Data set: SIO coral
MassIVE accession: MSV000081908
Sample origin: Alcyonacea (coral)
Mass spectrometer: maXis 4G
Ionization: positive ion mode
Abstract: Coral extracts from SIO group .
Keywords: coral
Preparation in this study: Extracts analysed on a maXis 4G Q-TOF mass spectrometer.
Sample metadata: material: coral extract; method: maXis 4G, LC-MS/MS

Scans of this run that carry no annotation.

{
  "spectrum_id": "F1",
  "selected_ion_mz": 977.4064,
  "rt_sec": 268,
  "peakList": {"500.1973": 999, "501.1994": 268, "502.1974": 123}
}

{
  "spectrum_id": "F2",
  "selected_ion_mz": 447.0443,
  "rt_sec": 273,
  "peakList": {"103.0536": 46, "103.0678": 58, "120.0807": 42, "124.9597": 73, "173.0268": 54, "188.0521": 999, "189.0565": 132, "205.0782": 162, "244.9783": 44, "325.1675": 46, "367.1822": 43, "412.0581": 44, "447.0462": 278}
}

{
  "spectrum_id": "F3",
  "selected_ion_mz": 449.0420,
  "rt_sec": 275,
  "peakList": {"120.0800": 56, "155.0744": 47, "173.0265": 213, "174.0372": 47, "186.0379": 46, "188.0517": 999, "189.0564": 239, "190.0472": 82, "201.1601": 47, "205.0783": 77, "242.9676": 54, "447.0445": 217, "449.0400": 312}
}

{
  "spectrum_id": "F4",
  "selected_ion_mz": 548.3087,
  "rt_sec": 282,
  "peakList": {"188.0694": 213, "189.0767": 45, "225.1161": 39, "234.1826": 38, "256.1687": 51, "302.1720": 91, "327.1241": 59, "403.2441": 53, "426.1776": 42, "426.2176": 38, "449.2379": 584, "450.2410": 91, "451.2467": 51, "548.3068": 999}
}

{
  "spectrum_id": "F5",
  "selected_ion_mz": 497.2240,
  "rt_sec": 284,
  "peakList": {"111.0804": 91, "158.0646": 132, "182.1548": 151, "183.0590": 194, "184.0425": 114, "282.1242": 137, "283.1270": 99, "312.1719": 87, "316.0800": 146, "317.0760": 120, "366.2185": 89, "495.1660": 117, "495.2094": 655, "497.2255": 999}
}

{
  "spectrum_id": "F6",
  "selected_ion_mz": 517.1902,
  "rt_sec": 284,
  "peakList": {"189.0888": 75, "317.1273": 91, "334.1495": 114, "346.0905": 73, "376.0862": 67, "388.2022": 162, "391.1264": 89, "400.1975": 69, "404.1723": 81, "415.2148": 150, "473.1973": 268, "474.2001": 77, "475.2053": 118, "517.1931": 999}
}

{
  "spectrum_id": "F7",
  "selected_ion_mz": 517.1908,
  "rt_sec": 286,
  "peakList": {"209.0313": 29, "289.1364": 27, "290.1368": 43, "388.2016": 115, "389.2044": 48, "390.1191": 41, "400.2042": 38, "401.2098": 29, "415.2111": 115, "416.2184": 26, "473.2048": 247, "474.2078": 88, "475.1989": 48, "517.1900": 999}
}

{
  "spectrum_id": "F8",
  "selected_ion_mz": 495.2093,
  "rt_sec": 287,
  "peakList": {"140.0522": 56, "166.0302": 63, "182.1530": 79, "183.0595": 41, "184.0416": 289, "185.0452": 56, "237.1031": 47, "269.0399": 55, "296.0497": 33, "314.0613": 50, "348.2088": 39, "477.1987": 34, "478.1992": 28, "495.2094": 999}
}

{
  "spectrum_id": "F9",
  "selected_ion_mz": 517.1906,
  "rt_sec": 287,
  "peakList": {"231.1454": 27, "289.1351": 28, "357.1963": 19, "386.1830": 18, "388.2038": 92, "389.2068": 29, "390.1266": 39, "400.2021": 28, "415.2141": 64, "432.1693": 17, "473.2002": 197, "474.2030": 51, "475.1954": 38, "517.1898": 999}
}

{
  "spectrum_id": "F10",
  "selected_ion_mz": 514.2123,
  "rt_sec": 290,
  "peakList": {"251.0249": 71, "289.1335": 75, "296.1221": 108, "334.1559": 82, "372.1143": 78, "388.2047": 366, "390.1299": 250, "400.2021": 218, "415.2145": 427, "416.2118": 75, "473.1255": 90, "473.1997": 999, "474.2025": 300, "514.2109": 605}
}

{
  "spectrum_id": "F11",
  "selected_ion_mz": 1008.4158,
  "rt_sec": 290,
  "peakList": {"514.2128": 617, "515.2161": 272, "516.2156": 70, "517.1917": 999, "518.1926": 294, "519.1906": 131}
}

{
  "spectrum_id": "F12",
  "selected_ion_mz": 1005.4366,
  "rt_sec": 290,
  "peakList": {"514.2130": 805, "515.2151": 360, "516.2165": 81, "517.1906": 999, "518.1932": 169}
}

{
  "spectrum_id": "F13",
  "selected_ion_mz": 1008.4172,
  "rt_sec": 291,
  "peakList": {"514.2126": 689, "515.2154": 230, "516.2133": 64, "517.1912": 999, "518.1940": 268, "519.1904": 127}
}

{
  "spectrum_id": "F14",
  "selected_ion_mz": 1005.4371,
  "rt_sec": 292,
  "peakList": {"514.2123": 968, "515.2149": 273, "516.2137": 71, "517.1913": 999, "518.1931": 143}
}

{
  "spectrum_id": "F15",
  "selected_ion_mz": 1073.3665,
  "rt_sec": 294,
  "peakList": {"134.0960": 48, "517.1927": 157, "533.1550": 286, "534.1581": 140, "535.1537": 53, "551.1663": 729, "552.1702": 288, "553.1614": 80, "576.1823": 164, "577.1858": 123, "579.1608": 999, "580.1614": 362, "581.1586": 106, "582.1494": 56}
}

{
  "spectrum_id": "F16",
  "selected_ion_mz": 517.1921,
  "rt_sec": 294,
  "peakList": {"289.1335": 15, "333.1062": 15, "372.1155": 14, "388.2017": 59, "390.1267": 41, "400.2007": 25, "415.2122": 59, "416.2145": 17, "473.2010": 127, "474.2031": 35, "514.2062": 31, "514.6839": 20, "515.2089": 17, "517.1913": 999}
}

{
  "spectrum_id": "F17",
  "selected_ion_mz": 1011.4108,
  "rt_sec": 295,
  "peakList": {"514.2128": 191, "515.2159": 117, "516.2136": 46, "517.1915": 999, "518.1935": 277, "519.1893": 103}
}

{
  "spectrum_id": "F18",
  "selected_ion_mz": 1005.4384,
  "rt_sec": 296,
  "peakList": {"514.2140": 999, "515.2167": 260, "516.2146": 58, "517.1917": 500, "518.1935": 71}
}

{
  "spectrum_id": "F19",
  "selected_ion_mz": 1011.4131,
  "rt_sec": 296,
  "peakList": {"514.2126": 269, "515.2166": 180, "516.2136": 78, "517.1921": 999, "518.1942": 292, "519.1896": 111}
}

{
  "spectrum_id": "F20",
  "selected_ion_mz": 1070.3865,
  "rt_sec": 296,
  "peakList": {"517.1920": 248, "533.1532": 382, "534.1549": 139, "551.1644": 909, "552.1683": 232, "553.1646": 122, "575.1494": 180, "576.1823": 999, "577.1863": 343, "578.1812": 128, "579.0795": 92, "579.1597": 921, "580.1588": 261, "581.1545": 194}
}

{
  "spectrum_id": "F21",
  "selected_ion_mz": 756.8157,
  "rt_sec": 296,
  "peakList": {"134.0960": 112, "274.1431": 448, "380.1790": 97, "489.1680": 148, "507.1768": 149, "511.2046": 999, "511.7060": 615, "512.2040": 267, "512.6940": 715, "513.1965": 417, "513.6938": 234, "514.1859": 236, "533.1557": 134, "534.1552": 85}
}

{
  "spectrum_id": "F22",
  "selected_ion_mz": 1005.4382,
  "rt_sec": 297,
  "peakList": {"514.2136": 999, "515.2162": 282, "516.2142": 54, "517.1912": 184}
}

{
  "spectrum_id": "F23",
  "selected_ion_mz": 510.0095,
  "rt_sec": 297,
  "peakList": {"112.0210": 423, "116.0257": 89, "143.0632": 999, "144.0653": 93, "152.0012": 180, "154.0178": 204, "156.0132": 80, "187.9792": 468, "189.9764": 229, "274.1414": 67, "341.9544": 107, "367.9523": 95, "369.9500": 97, "510.0091": 392}
}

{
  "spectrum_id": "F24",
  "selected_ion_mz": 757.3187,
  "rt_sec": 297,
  "peakList": {"134.0985": 92, "274.1415": 224, "489.1691": 90, "495.2039": 93, "507.1792": 106, "511.2040": 999, "511.7070": 585, "512.2058": 325, "512.6942": 392, "513.1920": 410, "513.6921": 175, "514.1948": 94, "514.6895": 81, "533.1522": 214}
}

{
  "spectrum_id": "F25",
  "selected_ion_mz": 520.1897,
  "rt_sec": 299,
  "peakList": {"190.1279": 47, "388.2059": 77, "415.2167": 47, "473.1996": 200, "474.2011": 137, "475.1999": 66, "517.1908": 999, "518.1938": 535, "520.1929": 99}
}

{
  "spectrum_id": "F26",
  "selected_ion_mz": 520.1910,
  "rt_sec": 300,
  "peakList": {"289.1294": 54, "333.1056": 54, "388.2054": 67, "389.2070": 62, "390.1223": 72, "415.2126": 93, "416.2227": 106, "473.1996": 315, "474.2009": 241, "475.1948": 95, "476.1921": 48, "517.1893": 999, "518.1918": 719, "520.1928": 118}
}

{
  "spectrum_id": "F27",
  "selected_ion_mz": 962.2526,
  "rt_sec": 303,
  "peakList": {"296.1300": 97, "473.2022": 54, "514.2100": 999, "515.2187": 378, "516.2144": 171, "517.1918": 809, "518.1921": 169, "519.1908": 101}
}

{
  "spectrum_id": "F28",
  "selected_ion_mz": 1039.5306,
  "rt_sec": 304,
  "peakList": {"514.2199": 146, "515.2170": 42, "517.1880": 85, "518.1879": 41, "548.2251": 44, "548.3076": 999, "549.3130": 310, "550.3168": 69}
}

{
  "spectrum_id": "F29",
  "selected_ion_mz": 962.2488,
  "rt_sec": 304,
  "peakList": {"473.1950": 65, "514.2117": 999, "515.2175": 361, "516.2078": 110, "517.1876": 428, "518.1394": 52, "518.1920": 133, "519.2089": 50}
}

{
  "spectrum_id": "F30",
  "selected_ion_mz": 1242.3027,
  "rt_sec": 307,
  "peakList": {"296.1236": 40, "514.2120": 999, "515.2155": 298, "516.2149": 117, "517.1898": 361, "518.1923": 102, "519.1870": 59}
}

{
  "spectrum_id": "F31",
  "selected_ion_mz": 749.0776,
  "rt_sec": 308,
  "peakList": {"196.1192": 159, "223.1447": 295, "239.1398": 190, "241.1567": 433, "297.1820": 190, "298.1905": 159, "301.1727": 178, "361.1729": 182, "421.1984": 275, "489.0062": 138, "609.1294": 272, "669.1517": 782, "670.1512": 275, "749.0751": 999}
}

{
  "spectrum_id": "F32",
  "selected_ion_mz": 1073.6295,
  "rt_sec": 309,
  "peakList": {"517.1845": 52, "548.2255": 47, "548.3077": 999, "549.3102": 227, "550.3174": 54, "1073.6335": 112}
}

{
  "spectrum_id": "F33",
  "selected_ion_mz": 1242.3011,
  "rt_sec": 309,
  "peakList": {"514.2111": 999, "515.2149": 412, "516.2126": 211, "517.1890": 427, "518.1973": 110}
}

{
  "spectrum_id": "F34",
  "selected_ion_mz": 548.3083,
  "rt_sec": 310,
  "peakList": {"134.0962": 133, "140.0669": 53, "156.0782": 63, "202.0829": 93, "220.1681": 50, "258.1470": 36, "270.1431": 37, "288.1559": 419, "289.1614": 47, "403.2357": 37, "431.2283": 94, "432.2329": 43, "449.2464": 93, "548.3076": 999}
}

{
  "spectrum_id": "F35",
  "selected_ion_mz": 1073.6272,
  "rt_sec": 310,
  "peakList": {"517.1808": 77, "548.3057": 999, "549.3118": 508, "550.3129": 162, "552.1680": 54, "575.2313": 47}
}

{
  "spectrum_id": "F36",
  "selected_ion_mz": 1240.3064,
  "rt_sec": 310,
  "peakList": {"514.2128": 999, "515.2140": 333, "516.2098": 105, "517.1895": 215, "518.1953": 50, "519.1879": 45}
}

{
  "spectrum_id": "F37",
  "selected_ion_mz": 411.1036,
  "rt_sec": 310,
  "peakList": {"95.0889": 50, "129.0511": 42, "131.0510": 50, "134.0975": 47, "161.0492": 47, "173.0286": 95, "186.0367": 53, "188.0517": 999, "189.0566": 209, "190.0509": 80, "193.0160": 229, "195.0127": 57, "224.0608": 167, "411.1040": 90}
}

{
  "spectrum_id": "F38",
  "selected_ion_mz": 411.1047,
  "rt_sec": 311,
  "peakList": {"129.0467": 64, "188.0520": 999, "189.0549": 106, "190.0445": 57, "193.0173": 140, "195.0131": 50, "224.0604": 60, "226.0589": 41, "411.1043": 90}
}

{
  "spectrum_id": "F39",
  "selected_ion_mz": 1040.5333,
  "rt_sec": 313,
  "peakList": {"514.2122": 88, "515.2160": 44, "517.1888": 165, "518.1821": 50, "548.3065": 999, "548.5526": 44, "549.3109": 409, "550.3146": 163}
}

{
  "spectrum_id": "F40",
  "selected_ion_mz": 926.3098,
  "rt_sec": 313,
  "peakList": {"296.1246": 43, "514.2125": 999, "515.2156": 338, "516.2121": 107, "517.1909": 538, "518.1915": 166, "519.1930": 49, "520.1791": 42, "922.0096": 110, "923.0208": 84}
}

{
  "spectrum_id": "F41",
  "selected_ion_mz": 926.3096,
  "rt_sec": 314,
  "peakList": {"514.2123": 999, "515.2158": 325, "516.2194": 76, "517.1909": 629, "518.1937": 177, "519.1906": 56, "922.0103": 153, "923.0167": 102}
}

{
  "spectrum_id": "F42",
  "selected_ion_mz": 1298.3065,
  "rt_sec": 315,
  "peakList": {"514.2121": 999, "515.2164": 291, "516.2073": 78, "517.1906": 277, "518.1957": 54}
}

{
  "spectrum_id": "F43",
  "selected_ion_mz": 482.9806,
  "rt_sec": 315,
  "peakList": {"122.9764": 179, "136.0210": 124, "137.0289": 166, "150.0366": 999, "151.0419": 214, "186.0133": 814, "187.0158": 171, "188.0107": 176, "221.9898": 719, "223.9866": 403, "239.0173": 133, "241.0106": 131, "480.9836": 235, "482.9798": 655}
}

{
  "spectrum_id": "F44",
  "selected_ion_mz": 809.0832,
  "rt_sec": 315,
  "peakList": {"235.1466": 239, "239.1415": 526, "277.1573": 201, "278.1645": 209, "295.1708": 335, "296.1756": 209, "355.1935": 203, "479.2023": 268, "539.2219": 200, "667.1330": 257, "727.1581": 823, "728.1641": 347, "807.0822": 746, "809.0814": 999}
}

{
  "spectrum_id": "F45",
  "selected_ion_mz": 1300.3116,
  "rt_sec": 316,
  "peakList": {"514.2126": 999, "515.2155": 330, "516.2126": 112, "517.1902": 422, "518.1942": 120, "519.1938": 44}
}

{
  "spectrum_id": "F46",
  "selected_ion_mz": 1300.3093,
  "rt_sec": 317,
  "peakList": {"514.2129": 999, "515.2156": 366, "516.2129": 106, "517.1907": 393, "518.1917": 93, "519.1951": 41}
}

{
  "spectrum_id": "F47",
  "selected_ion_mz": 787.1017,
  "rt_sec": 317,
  "peakList": {"221.1317": 662, "235.1466": 825, "236.1518": 471, "239.1438": 420, "277.1574": 383, "279.1728": 763, "315.0727": 322, "406.0761": 329, "484.9958": 932, "485.9987": 345, "486.9943": 999, "503.0071": 646, "505.0065": 459, "547.0146": 640}
}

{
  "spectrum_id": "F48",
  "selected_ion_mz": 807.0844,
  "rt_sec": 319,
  "peakList": {"235.1488": 304, "236.1503": 257, "239.1429": 639, "253.1569": 215, "278.1652": 213, "295.1674": 760, "296.1776": 343, "355.1866": 326, "479.1988": 273, "539.2252": 423, "607.1082": 284, "727.1605": 535, "728.1654": 405, "807.0841": 999}
}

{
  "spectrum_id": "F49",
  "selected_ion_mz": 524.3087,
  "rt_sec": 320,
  "peakList": {"121.0983": 118, "134.0966": 232, "135.0990": 75, "151.0670": 58, "156.0751": 74, "202.0828": 150, "264.1571": 173, "301.1500": 101, "353.2290": 58, "388.9888": 61, "407.2283": 164, "449.0932": 58, "499.3343": 61, "524.3093": 999}
}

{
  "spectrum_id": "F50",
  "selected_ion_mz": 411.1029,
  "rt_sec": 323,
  "peakList": {"173.0298": 108, "186.0378": 60, "186.9589": 48, "188.0513": 999, "189.0558": 223, "190.0464": 59, "191.0038": 119, "193.0145": 51, "195.0178": 60, "196.0108": 61, "224.0508": 81, "226.0561": 59, "267.1561": 56, "411.1032": 110}
}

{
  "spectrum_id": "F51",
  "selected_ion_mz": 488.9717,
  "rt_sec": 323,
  "peakList": {"113.0587": 640, "134.0954": 659, "150.0338": 111, "152.0335": 125, "186.0139": 261, "223.9864": 152, "225.9826": 232, "243.0118": 120, "246.1483": 211, "272.1020": 327, "274.1107": 154, "274.1441": 999, "485.9729": 164, "486.9740": 193}
}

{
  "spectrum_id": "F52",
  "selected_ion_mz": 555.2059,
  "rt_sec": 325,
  "peakList": {"152.0010": 55, "209.1609": 56, "284.9447": 52, "354.0950": 59, "417.1350": 68, "426.2138": 80, "428.1417": 104, "454.2280": 73, "511.2178": 236, "513.1588": 81, "513.2101": 61, "535.2460": 79, "553.2487": 159, "555.2045": 999}
}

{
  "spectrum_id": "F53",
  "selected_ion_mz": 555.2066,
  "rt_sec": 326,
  "peakList": {"233.0721": 71, "249.1024": 83, "309.0337": 48, "332.0867": 54, "426.2173": 121, "427.2225": 82, "428.1421": 78, "453.2250": 102, "455.2576": 53, "511.2175": 533, "512.2188": 147, "513.2152": 78, "535.2346": 46, "555.2065": 999}
}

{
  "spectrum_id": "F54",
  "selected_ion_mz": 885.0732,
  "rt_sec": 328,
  "peakList": {"417.0544": 795, "418.0587": 202, "419.0505": 760, "420.0563": 71, "422.0505": 70, "437.0585": 64, "449.0816": 66, "453.0311": 815, "454.0350": 254, "455.0307": 999, "456.0313": 195, "457.0248": 209, "555.2136": 60, "808.0895": 92}
}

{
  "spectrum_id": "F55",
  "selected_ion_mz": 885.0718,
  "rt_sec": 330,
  "peakList": {"416.9799": 66, "417.0550": 789, "418.0586": 213, "418.9995": 67, "419.0526": 592, "420.0549": 104, "449.0782": 75, "451.0749": 94, "453.0318": 999, "454.0348": 120, "454.9428": 78, "455.0293": 874, "456.0328": 210, "457.0238": 280}
}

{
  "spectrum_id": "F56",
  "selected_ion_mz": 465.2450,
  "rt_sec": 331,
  "peakList": {"134.0957": 113, "155.0715": 71, "173.0275": 129, "188.0526": 665, "189.0537": 156, "190.0539": 80, "219.0928": 91, "276.0333": 95, "319.2237": 153, "320.2289": 80, "393.1834": 148, "462.7366": 85, "463.0737": 126, "465.2450": 999}
}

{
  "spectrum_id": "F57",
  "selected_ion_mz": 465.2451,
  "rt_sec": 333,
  "peakList": {"134.0992": 66, "150.0351": 54, "173.0298": 66, "188.0106": 54, "188.0525": 321, "189.0579": 80, "216.9157": 55, "267.0829": 58, "319.2218": 96, "387.2860": 57, "393.1879": 99, "423.1192": 54, "447.2303": 70, "465.2414": 999}
}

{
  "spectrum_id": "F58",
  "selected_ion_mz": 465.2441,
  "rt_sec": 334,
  "peakList": {"134.0949": 131, "150.0384": 82, "155.0706": 57, "173.0296": 113, "186.0135": 65, "186.0368": 57, "188.0524": 999, "189.0552": 258, "190.0458": 133, "219.0947": 74, "220.0983": 69, "223.9863": 85, "463.0517": 93, "465.2444": 202}
}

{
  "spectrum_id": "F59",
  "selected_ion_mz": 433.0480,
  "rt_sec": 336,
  "peakList": {"134.0944": 46, "163.0057": 77, "165.0061": 42, "173.0280": 127, "186.0343": 41, "188.0520": 999, "189.0558": 146, "190.0471": 89, "214.9608": 60, "226.9790": 96, "228.9762": 82, "395.0770": 45, "431.0496": 248, "433.0476": 348}
}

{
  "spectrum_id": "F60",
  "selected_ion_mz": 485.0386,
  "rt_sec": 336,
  "peakList": {"150.0373": 226, "186.0139": 158, "188.0082": 111, "188.0527": 340, "221.9866": 199, "223.9857": 124, "411.0868": 257, "412.0893": 153, "447.0630": 255, "448.0704": 102, "449.0665": 150, "482.9826": 238, "483.0446": 415, "485.0392": 999}
}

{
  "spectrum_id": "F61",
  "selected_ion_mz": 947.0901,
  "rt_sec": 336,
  "peakList": {"188.0517": 114, "241.0766": 134, "411.0905": 266, "447.0663": 462, "448.0667": 87, "449.0645": 430, "450.0694": 95, "483.0433": 872, "484.0475": 210, "485.0401": 999, "486.0427": 234, "487.0368": 268, "488.0445": 93, "489.0377": 114}
}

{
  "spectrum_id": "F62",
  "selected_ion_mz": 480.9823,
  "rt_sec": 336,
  "peakList": {"137.0341": 382, "150.0369": 764, "173.0318": 550, "186.0133": 677, "188.0515": 637, "189.0549": 349, "221.9894": 550, "223.9848": 630, "239.0157": 402, "242.0790": 268, "411.0873": 523, "447.0680": 999, "448.0674": 335, "480.9838": 818}
}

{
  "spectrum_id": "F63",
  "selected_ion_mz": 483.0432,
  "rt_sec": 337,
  "peakList": {"150.0387": 140, "186.0139": 112, "188.0531": 375, "221.9889": 215, "239.0170": 69, "241.0130": 94, "241.0752": 59, "411.0885": 192, "413.0836": 67, "447.0667": 361, "449.0652": 235, "450.0652": 65, "480.9807": 72, "483.0436": 999}
}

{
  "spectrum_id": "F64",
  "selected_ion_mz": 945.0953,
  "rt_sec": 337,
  "peakList": {"188.0498": 68, "241.0757": 155, "411.0905": 279, "412.0941": 68, "413.0847": 93, "447.0664": 572, "448.0687": 115, "449.0646": 247, "450.0658": 72, "483.0434": 996, "484.0435": 222, "485.0400": 999, "486.0407": 179, "487.0362": 217}
}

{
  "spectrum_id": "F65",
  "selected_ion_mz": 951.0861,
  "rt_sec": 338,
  "peakList": {"188.0518": 113, "241.0751": 245, "411.0884": 253, "413.0892": 196, "447.0655": 190, "449.0615": 492, "450.0657": 179, "451.0641": 200, "483.0424": 322, "484.0450": 170, "485.0397": 999, "486.0432": 340, "487.0365": 831, "488.0360": 189}
}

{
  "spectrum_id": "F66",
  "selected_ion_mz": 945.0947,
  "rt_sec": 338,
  "peakList": {"188.0520": 123, "241.0758": 214, "411.0873": 198, "413.0878": 101, "447.0654": 440, "448.0697": 93, "449.0633": 278, "450.0648": 65, "483.0431": 999, "484.0468": 320, "485.0411": 895, "486.0437": 155, "487.0378": 219, "488.0395": 65}
}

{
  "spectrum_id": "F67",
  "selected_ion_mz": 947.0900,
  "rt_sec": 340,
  "peakList": {"188.0487": 72, "241.0745": 263, "411.0943": 200, "447.0653": 310, "448.0649": 75, "449.0658": 260, "451.0619": 87, "483.0426": 728, "484.0433": 336, "485.0394": 999, "486.0476": 187, "487.0367": 232, "488.0379": 137, "943.9861": 72}
}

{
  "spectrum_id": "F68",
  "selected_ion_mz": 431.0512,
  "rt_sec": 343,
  "peakList": {"112.0226": 87, "127.0324": 133, "154.0320": 99, "154.0675": 650, "155.0723": 193, "163.0051": 212, "173.0282": 115, "188.0513": 999, "189.0538": 118, "190.0468": 84, "226.9764": 108, "228.9818": 99, "429.0717": 144, "431.0549": 426}
}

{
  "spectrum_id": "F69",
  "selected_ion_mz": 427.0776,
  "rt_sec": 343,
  "peakList": {"98.0078": 80, "109.0663": 65, "112.0205": 193, "121.1005": 97, "139.0446": 73, "154.0686": 999, "155.0236": 57, "155.0728": 202, "156.0627": 85, "185.1091": 85, "188.0515": 107, "269.1296": 116, "276.0179": 86, "427.0789": 125}
}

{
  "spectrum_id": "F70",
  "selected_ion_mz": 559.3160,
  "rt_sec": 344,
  "peakList": {"134.0965": 490, "202.0833": 101, "233.1643": 109, "234.1843": 304, "279.1697": 75, "302.1716": 332, "440.2142": 55, "445.2462": 269, "463.2554": 124, "512.3475": 107, "540.3428": 999, "541.3455": 377, "542.3496": 107, "559.3156": 186}
}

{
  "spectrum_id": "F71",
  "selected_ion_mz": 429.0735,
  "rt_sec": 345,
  "peakList": {"98.0061": 111, "112.0216": 174, "122.9785": 57, "148.9913": 42, "154.0680": 999, "155.0712": 104, "156.0662": 42, "173.0257": 44, "185.1087": 69, "188.0521": 246, "427.0778": 92, "429.0736": 196}
}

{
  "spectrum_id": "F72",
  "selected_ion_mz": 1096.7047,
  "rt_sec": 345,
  "peakList": {"512.3474": 121, "513.3511": 41, "540.3433": 660, "541.3456": 207, "557.3684": 103, "558.3723": 42, "562.3254": 999, "563.3282": 107}
}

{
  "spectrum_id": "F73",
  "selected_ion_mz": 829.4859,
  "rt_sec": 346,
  "peakList": {"134.0972": 72, "234.1827": 53, "279.1692": 57, "423.2597": 44, "509.7834": 65, "559.3167": 999, "559.8172": 785, "560.3196": 335, "560.8188": 122, "561.3199": 61, "578.2902": 94, "579.2900": 54}
}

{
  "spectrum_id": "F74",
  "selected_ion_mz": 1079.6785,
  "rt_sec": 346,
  "peakList": {"134.0959": 147, "233.1631": 51, "234.1834": 57, "261.1583": 67, "279.1688": 60, "512.3482": 269, "513.3505": 88, "540.3430": 999, "541.3453": 354, "542.3477": 74, "543.9717": 51}
}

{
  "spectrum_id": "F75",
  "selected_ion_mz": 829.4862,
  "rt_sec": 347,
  "peakList": {"134.0956": 72, "234.1843": 67, "423.2629": 64, "509.7806": 49, "559.3163": 999, "559.8171": 730, "560.3196": 351, "560.8202": 61, "578.2888": 124, "579.2952": 51}
}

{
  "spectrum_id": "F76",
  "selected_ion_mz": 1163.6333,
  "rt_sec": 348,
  "peakList": {"474.1949": 41, "540.3262": 44, "562.3228": 175, "563.3311": 69, "578.2895": 192, "579.2553": 45, "579.2941": 117, "580.2946": 55, "584.3049": 47, "622.2862": 53, "624.2929": 999, "625.2980": 482, "626.3016": 109, "1163.6268": 202}
}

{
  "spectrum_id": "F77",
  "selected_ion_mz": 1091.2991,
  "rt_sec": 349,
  "peakList": {"112.0215": 203, "134.0955": 80, "143.0636": 736, "189.9756": 104, "512.3473": 190, "540.3418": 614, "541.3451": 134, "545.9681": 130, "546.9706": 127, "547.9653": 999, "548.9671": 280, "549.9623": 988, "550.9651": 168, "551.9595": 209}
}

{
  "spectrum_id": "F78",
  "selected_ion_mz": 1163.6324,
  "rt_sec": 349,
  "peakList": {"134.0961": 68, "562.3205": 515, "563.3293": 111, "578.2908": 298, "579.2894": 93, "614.2593": 117, "620.2744": 66, "624.2949": 999, "625.2966": 259, "626.2911": 124, "632.2727": 140, "634.2760": 238, "642.3002": 72, "1163.6318": 286}
}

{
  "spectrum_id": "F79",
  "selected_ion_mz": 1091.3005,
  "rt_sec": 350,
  "peakList": {"112.0209": 224, "134.0948": 130, "143.0632": 860, "189.9756": 126, "512.3448": 267, "540.3428": 640, "541.3453": 118, "545.9670": 164, "546.9691": 165, "547.9644": 999, "548.9664": 321, "549.9615": 782, "550.9635": 142, "551.9611": 157}
}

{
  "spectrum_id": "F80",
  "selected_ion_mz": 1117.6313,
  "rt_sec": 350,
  "peakList": {"497.9909": 304, "531.9720": 268, "532.9885": 199, "533.9664": 233, "562.3218": 999, "563.3263": 697, "564.3387": 328, "567.9504": 820, "568.9486": 337, "569.9471": 859, "570.9496": 283, "571.9420": 287, "578.2970": 904, "579.3049": 229}
}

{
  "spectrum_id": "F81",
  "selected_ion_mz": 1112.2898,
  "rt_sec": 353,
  "peakList": {"495.9975": 46, "562.3246": 999, "563.3276": 618, "564.3297": 145, "565.9549": 71, "567.9468": 102, "569.9433": 67}
}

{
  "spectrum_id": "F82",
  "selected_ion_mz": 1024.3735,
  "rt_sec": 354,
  "peakList": {"449.0539": 63, "493.9843": 44, "562.3237": 999, "563.2621": 61, "563.3278": 607, "564.3286": 108, "567.9612": 106}
}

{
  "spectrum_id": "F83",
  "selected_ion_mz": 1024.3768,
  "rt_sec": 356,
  "peakList": {"241.0821": 60, "483.0372": 122, "562.1670": 53, "562.2473": 98, "562.3232": 999, "563.3249": 295, "564.3337": 117}
}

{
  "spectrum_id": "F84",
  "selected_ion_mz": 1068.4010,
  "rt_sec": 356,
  "peakList": {"491.0930": 53, "492.0945": 46, "527.0690": 81, "529.0751": 144, "562.3218": 999, "562.4223": 62, "563.3237": 499, "564.2246": 41, "564.3340": 110}
}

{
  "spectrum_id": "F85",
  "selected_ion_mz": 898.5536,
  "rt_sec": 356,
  "peakList": {"263.1253": 61, "464.2643": 46, "562.2308": 49, "562.3246": 999, "562.4586": 51, "563.3310": 321, "564.2916": 79, "564.3335": 135, "565.9523": 114, "578.2803": 54, "619.1057": 61}
}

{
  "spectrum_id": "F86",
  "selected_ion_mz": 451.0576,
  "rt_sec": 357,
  "peakList": {"129.0276": 43, "173.0301": 83, "188.0522": 999, "189.0548": 238, "190.0490": 246, "228.9758": 41, "230.9728": 109, "262.0138": 55, "449.0602": 180, "451.0563": 56}
}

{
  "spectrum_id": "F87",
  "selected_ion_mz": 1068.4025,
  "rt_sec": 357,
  "peakList": {"436.0518": 45, "495.7069": 54, "527.0223": 52, "529.0752": 84, "562.3257": 999, "563.3249": 533, "564.3311": 180, "578.2832": 93, "624.2988": 165, "624.4836": 49, "625.2938": 100}
}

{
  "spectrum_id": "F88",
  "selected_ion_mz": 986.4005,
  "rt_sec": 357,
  "peakList": {"134.0960": 78, "188.0523": 999, "189.0550": 117, "190.0469": 53, "226.9788": 94, "228.9758": 75, "258.0223": 44, "445.0662": 324, "446.0682": 108, "447.0633": 417, "448.0640": 97, "449.0605": 120, "540.3403": 110, "541.3438": 40}
}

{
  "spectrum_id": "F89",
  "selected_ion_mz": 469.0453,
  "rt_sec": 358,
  "peakList": {"188.0533": 80, "431.0707": 999, "432.0731": 341, "433.0679": 822, "434.0712": 264, "435.0649": 130, "467.0476": 376, "469.0441": 579}
}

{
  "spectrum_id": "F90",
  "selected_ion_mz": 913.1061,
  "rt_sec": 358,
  "peakList": {"431.0718": 747, "432.0742": 145, "433.0693": 439, "434.0711": 76, "435.0657": 44, "467.0483": 999, "468.0504": 177, "469.0453": 793, "470.0475": 138, "471.0423": 168, "472.0439": 44}
}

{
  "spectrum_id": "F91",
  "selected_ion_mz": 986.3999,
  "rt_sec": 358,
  "peakList": {"188.0525": 999, "189.0550": 105, "190.0482": 46, "226.9785": 86, "228.9760": 84, "445.0654": 372, "446.0682": 91, "447.0635": 453, "448.0654": 114, "449.0604": 144, "538.3217": 49, "540.3426": 88}
}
